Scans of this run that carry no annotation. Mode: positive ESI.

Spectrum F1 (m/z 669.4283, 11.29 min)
226.9524 (1), 667.2015 (1), 667.4019 (1), 667.5739 (1), 669.4275 (100)

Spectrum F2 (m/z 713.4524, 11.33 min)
90.9785 (2), 710.1723 (1), 713.4548 (100)

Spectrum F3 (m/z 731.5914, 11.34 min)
187.0407 (7), 449.2863 (3), 569.5339 (3), 669.4199 (1), 728.0071 (2), 728.5139 (1), 729.4338 (4), 729.5107 (13), 730.0119 (12), 731.5897 (100)

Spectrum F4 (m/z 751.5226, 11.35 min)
277.2181 (8), 669.4280 (11), 683.5086 (20), 684.5234 (10), 703.5311 (43), 704.5336 (22), 748.5225 (32), 749.0213 (25), 749.5229 (19), 751.5258 (100)

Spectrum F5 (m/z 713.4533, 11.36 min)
710.2117 (1), 711.1714 (1), 711.5652 (1), 713.4537 (100)

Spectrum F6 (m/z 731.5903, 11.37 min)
187.0394 (20), 460.2864 (4), 569.5292 (5), 728.0198 (3), 729.4304 (7), 729.5115 (90), 730.0135 (90), 731.5895 (100)

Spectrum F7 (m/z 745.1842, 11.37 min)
327.2285 (10), 438.2982 (4), 609.4951 (9), 610.4908 (4), 676.5932 (5), 681.5595 (5), 703.5333 (100), 704.5377 (20), 743.5881 (7), 745.1884 (67)

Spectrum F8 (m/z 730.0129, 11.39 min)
187.0384 (9), 625.3975 (6), 669.4260 (5), 685.4441 (8), 686.4625 (9), 726.5035 (11), 727.0122 (18), 727.5082 (6), 728.0094 (5), 730.0127 (100)

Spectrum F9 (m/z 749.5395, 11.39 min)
329.2465 (5), 419.2591 (9), 669.4232 (4), 681.5506 (4), 703.5339 (100), 704.5387 (55), 705.5423 (12), 745.8544 (7), 746.1897 (2), 749.5309 (3)

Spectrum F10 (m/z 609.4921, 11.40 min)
266.2906 (6), 268.3016 (5), 327.2311 (100), 328.2361 (23), 609.4888 (57)

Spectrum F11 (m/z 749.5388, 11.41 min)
329.2475 (3), 419.2594 (12), 420.2645 (2), 669.4239 (4), 703.5328 (100), 704.5366 (48), 705.5417 (12), 706.5352 (3), 745.8546 (3), 746.1850 (3)

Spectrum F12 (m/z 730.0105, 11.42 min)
187.0383 (9), 569.5312 (8), 669.4207 (11), 685.4457 (13), 686.4427 (6), 726.5057 (12), 727.0076 (20), 727.5154 (12), 728.0026 (6), 730.0147 (100)

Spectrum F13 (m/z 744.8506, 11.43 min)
329.2447 (2), 419.2594 (8), 420.2590 (2), 609.4908 (3), 681.5544 (3), 703.4306 (3), 703.5319 (100), 704.5374 (20), 705.5369 (3), 744.8485 (18)

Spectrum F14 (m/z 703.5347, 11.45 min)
233.1892 (4), 277.2192 (7), 355.0714 (8), 357.0767 (3), 419.2575 (36), 420.2639 (18), 581.3752 (6), 625.3929 (12), 626.3964 (4), 703.5303 (100)

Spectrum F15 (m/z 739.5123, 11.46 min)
80.9490 (13), 419.2528 (12), 669.4281 (10), 681.5414 (18), 682.5504 (8), 703.5309 (100), 704.5388 (47), 705.5368 (13), 736.6038 (6), 739.5055 (9)

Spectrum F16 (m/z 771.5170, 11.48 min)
419.2541 (17), 703.5309 (100), 704.5356 (58), 705.5435 (18), 706.5374 (4), 729.5022 (4), 744.8548 (4), 768.5298 (5), 769.2838 (4), 771.5242 (12)

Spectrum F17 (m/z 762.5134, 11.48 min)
158.9686 (4), 419.2596 (18), 420.2513 (6), 681.5588 (8), 682.5430 (6), 703.5314 (100), 704.5339 (44), 705.5397 (12), 759.4792 (24), 760.4877 (7)

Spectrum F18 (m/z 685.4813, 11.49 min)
405.2693 (5), 537.3611 (6), 581.3674 (6), 618.5449 (5), 682.4831 (24), 682.6138 (11), 682.9884 (9), 683.4817 (9), 683.6102 (7), 685.4820 (100)

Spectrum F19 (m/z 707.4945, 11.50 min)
226.9540 (7), 277.2199 (10), 419.2636 (6), 420.2618 (7), 625.4078 (16), 626.4110 (9), 704.5372 (22), 705.5004 (11), 705.5361 (9), 707.4965 (100)

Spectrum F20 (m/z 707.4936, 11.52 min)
132.9882 (3), 133.0874 (4), 277.2184 (5), 625.4019 (7), 626.4147 (3), 704.5374 (5), 705.0019 (4), 705.5087 (6), 707.4963 (100)

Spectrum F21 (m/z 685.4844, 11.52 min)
581.3721 (9), 617.5184 (39), 618.5219 (22), 619.5315 (9), 625.3908 (8), 626.4014 (6), 682.4720 (10), 682.6178 (12), 682.9767 (9), 685.4781 (100)

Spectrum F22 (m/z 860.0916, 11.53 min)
233.1942 (3), 669.4210 (3), 757.4656 (3), 801.5037 (4), 824.5750 (9), 825.0708 (4), 825.5781 (3), 857.6000 (5), 857.9234 (3), 860.0942 (100)

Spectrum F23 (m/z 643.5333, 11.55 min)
90.9759 (3), 226.9509 (3), 237.0765 (3), 359.2238 (3), 361.2419 (7), 641.3769 (6), 641.4578 (3), 643.5320 (100)

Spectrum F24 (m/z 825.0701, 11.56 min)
277.2217 (3), 802.5165 (3), 822.5757 (3), 823.1038 (3), 825.0720 (100)

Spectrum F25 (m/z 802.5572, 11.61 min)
177.1144 (3), 233.1919 (3), 304.1953 (2), 451.2330 (3), 625.3934 (2), 669.4228 (4), 713.4634 (3), 714.4516 (4), 758.4760 (2), 802.5547 (100)

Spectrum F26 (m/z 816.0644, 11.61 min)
277.2173 (2), 407.2105 (2), 625.3951 (2), 669.4198 (2), 713.4534 (3), 757.4808 (5), 764.5255 (2), 780.5360 (3), 781.0486 (2), 816.0652 (100)

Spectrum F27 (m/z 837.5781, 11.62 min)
669.4323 (5), 757.4739 (10), 758.5002 (4), 801.5090 (5), 802.5582 (9), 803.0626 (11), 837.5796 (100)

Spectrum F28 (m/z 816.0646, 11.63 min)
233.1919 (3), 451.2260 (3), 625.4037 (3), 669.4293 (5), 713.4691 (3), 757.4774 (6), 780.5426 (5), 781.0428 (7), 801.5017 (3), 816.0627 (100)

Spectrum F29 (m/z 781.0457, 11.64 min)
167.1096 (2), 233.1897 (3), 277.2200 (3), 278.2158 (2), 625.3934 (2), 713.4505 (6), 714.4556 (3), 757.4728 (3), 778.5612 (2), 781.0433 (100)

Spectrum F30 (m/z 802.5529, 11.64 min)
277.2211 (5), 802.5603 (100)

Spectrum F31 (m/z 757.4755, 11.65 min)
117.0911 (3), 438.2893 (3), 757.4778 (100)

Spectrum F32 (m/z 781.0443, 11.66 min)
233.1943 (3), 356.0679 (2), 363.1759 (2), 625.3922 (2), 669.4222 (2), 713.4559 (5), 714.4542 (3), 757.4856 (2), 778.5538 (2), 781.0449 (100)

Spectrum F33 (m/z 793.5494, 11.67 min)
133.0882 (3), 277.2177 (2), 625.4012 (3), 669.4244 (3), 713.4531 (6), 714.4485 (3), 757.4775 (2), 791.0616 (2), 791.5660 (2), 793.5494 (100)

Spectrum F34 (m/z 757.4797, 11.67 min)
175.1317 (2), 277.2166 (3), 451.2394 (2), 625.3964 (7), 626.4048 (2), 669.4221 (9), 713.4501 (3), 757.4785 (100)

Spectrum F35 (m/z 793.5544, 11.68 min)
133.0869 (2), 233.1952 (2), 625.3952 (2), 669.4146 (2), 713.4550 (5), 714.4490 (3), 757.4754 (2), 758.5317 (4), 764.5295 (2), 793.5501 (100)

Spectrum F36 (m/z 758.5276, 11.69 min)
233.1915 (2), 277.2174 (4), 407.2033 (2), 452.2343 (2), 625.3926 (3), 626.3989 (2), 669.4243 (4), 713.4579 (3), 714.4531 (2), 758.5291 (100)

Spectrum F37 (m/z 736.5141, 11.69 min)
226.9535 (5), 625.4100 (7), 669.4245 (19), 695.4307 (4), 736.5160 (100)

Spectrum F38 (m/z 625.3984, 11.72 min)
355.0772 (2), 393.9745 (1), 455.9895 (1), 475.9981 (2), 477.9919 (2), 540.0096 (6), 558.0279 (2), 622.0328 (46), 623.0362 (12), 625.3975 (100)

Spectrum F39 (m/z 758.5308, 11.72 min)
233.1924 (2), 277.2192 (2), 451.2309 (2), 537.3484 (2), 581.3746 (2), 625.4091 (2), 669.4290 (2), 713.4496 (3), 714.4520 (2), 758.5277 (100)

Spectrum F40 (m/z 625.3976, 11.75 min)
355.0739 (1), 455.9967 (1), 476.0037 (2), 477.9942 (2), 540.0121 (6), 541.0107 (1), 558.0211 (2), 622.0332 (39), 623.0380 (9), 625.3976 (100)

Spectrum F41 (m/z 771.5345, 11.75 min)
233.1907 (2), 277.2168 (3), 451.2371 (2), 581.3691 (2), 625.4028 (4), 669.4213 (2), 713.4518 (4), 714.4622 (2), 736.5215 (3), 771.5363 (100)

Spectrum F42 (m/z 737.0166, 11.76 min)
277.2212 (2), 278.2199 (2), 581.3636 (2), 582.3710 (2), 625.3961 (5), 626.3995 (3), 669.4178 (8), 713.4483 (2), 735.5070 (2), 737.0172 (100)

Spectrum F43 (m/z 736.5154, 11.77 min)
233.1923 (1), 277.2205 (3), 537.3488 (1), 581.3656 (2), 625.3967 (3), 669.4261 (4), 670.4265 (2), 713.4542 (2), 734.0411 (1), 736.5158 (100)

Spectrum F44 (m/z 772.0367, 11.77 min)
233.1912 (4), 625.3975 (2), 669.4211 (3), 670.4263 (2), 713.4525 (4), 736.5260 (3), 737.0112 (2), 737.5227 (2), 757.4732 (2), 772.0383 (100)

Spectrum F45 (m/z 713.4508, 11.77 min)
158.9645 (2), 226.9575 (2), 581.3815 (2), 625.3914 (2), 643.5352 (2), 709.9899 (1), 713.4497 (100)

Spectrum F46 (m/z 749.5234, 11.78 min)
233.1929 (2), 407.2038 (2), 537.3467 (3), 581.3712 (2), 625.4025 (4), 669.4245 (6), 670.4291 (3), 713.4499 (2), 747.0410 (2), 749.5237 (100)

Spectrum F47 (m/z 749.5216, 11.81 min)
226.9528 (2), 233.1894 (2), 277.2178 (2), 581.3730 (4), 625.3964 (4), 669.4205 (6), 670.4282 (2), 713.4469 (3), 714.4542 (3), 749.5223 (100)

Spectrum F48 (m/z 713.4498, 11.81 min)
233.1879 (2), 234.1945 (1), 277.2179 (2), 537.3451 (2), 581.3657 (2), 582.3722 (2), 625.4009 (5), 653.5568 (3), 669.4185 (3), 713.4496 (100)

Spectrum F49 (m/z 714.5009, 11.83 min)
277.2177 (2), 407.2137 (1), 493.3203 (1), 537.3477 (1), 581.3687 (3), 625.3950 (3), 626.3896 (1), 669.4246 (2), 670.4210 (1), 714.5010 (100)

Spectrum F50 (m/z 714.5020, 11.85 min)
233.1880 (3), 277.2151 (2), 493.3120 (2), 582.3785 (2), 625.3978 (3), 626.3989 (2), 653.5511 (2), 669.4161 (2), 670.4225 (1), 714.4977 (100)

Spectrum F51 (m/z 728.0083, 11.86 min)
233.1903 (2), 277.2174 (2), 537.3442 (3), 581.3701 (4), 582.3744 (3), 625.3995 (4), 669.4193 (4), 670.4400 (2), 685.4338 (3), 728.0121 (100)

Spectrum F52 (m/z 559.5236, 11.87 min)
541.5464 (4), 559.5209 (100)

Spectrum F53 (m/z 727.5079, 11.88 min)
233.1916 (2), 277.2152 (2), 537.3419 (2), 538.3419 (2), 581.3731 (3), 625.3942 (5), 626.3962 (2), 669.4286 (4), 685.4443 (2), 727.5092 (100)

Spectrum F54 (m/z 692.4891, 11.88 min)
233.1934 (3), 464.3791 (1), 537.3469 (2), 581.3731 (3), 582.3849 (2), 625.3981 (4), 626.4053 (4), 669.4227 (2), 689.5897 (2), 692.4864 (100)

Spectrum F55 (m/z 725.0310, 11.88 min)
277.2196 (40), 537.3384 (50), 581.3715 (48), 653.5523 (100), 654.5562 (52), 655.5563 (53), 669.4262 (40), 685.4398 (64), 713.4524 (54), 714.4516 (42)

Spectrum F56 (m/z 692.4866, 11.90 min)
407.2068 (2), 465.3724 (2), 466.3835 (2), 493.3255 (2), 537.3469 (4), 538.3445 (1), 581.3679 (2), 625.4003 (8), 626.4006 (3), 692.4859 (100)

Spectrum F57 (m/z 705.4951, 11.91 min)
89.0601 (1), 233.1907 (4), 277.2164 (2), 355.0700 (3), 537.3335 (2), 581.3659 (6), 582.3782 (2), 625.4006 (10), 626.3950 (2), 705.4963 (100)

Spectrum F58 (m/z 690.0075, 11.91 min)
233.1939 (30), 404.2641 (22), 451.2351 (26), 465.3737 (43), 537.3499 (30), 625.3961 (100), 626.3975 (25), 669.4293 (30), 670.4235 (27), 687.3970 (23)

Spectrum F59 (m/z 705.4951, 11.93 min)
233.1895 (2), 277.2165 (2), 355.0739 (3), 537.3400 (3), 581.3737 (2), 582.3676 (2), 625.4011 (4), 626.3978 (2), 669.4248 (3), 705.4954 (100)

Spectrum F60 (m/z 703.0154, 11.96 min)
132.9877 (56), 226.9565 (54), 233.1887 (52), 356.0748 (61), 451.2303 (78), 537.3450 (64), 581.3683 (77), 625.3964 (100), 626.4062 (75)

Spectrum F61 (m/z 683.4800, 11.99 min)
90.9774 (3), 216.9279 (3), 226.9468 (2), 581.3685 (5), 582.3691 (2), 625.3948 (3), 683.4805 (100)

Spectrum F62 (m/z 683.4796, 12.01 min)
226.9499 (2), 233.1928 (2), 277.2213 (2), 537.3450 (5), 581.3630 (3), 582.3692 (2), 583.3770 (2), 625.3866 (4), 669.4096 (2), 683.4810 (100)

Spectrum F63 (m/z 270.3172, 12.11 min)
88.0752 (7), 100.0771 (5), 102.1268 (13), 176.1449 (9), 184.2066 (6), 186.2215 (39), 254.2500 (7), 270.3166 (100)

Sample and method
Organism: Homo sapiens
Acquired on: maXis
Preparation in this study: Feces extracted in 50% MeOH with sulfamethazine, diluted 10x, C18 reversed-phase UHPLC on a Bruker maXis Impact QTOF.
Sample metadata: method: C18 RP-UHPLC, Bruker maXis Impact; treatment: with buffer; clinical group: HIV infection with opioid and methamphetamine addiction; material: feces; extract: 50% methanol
Title: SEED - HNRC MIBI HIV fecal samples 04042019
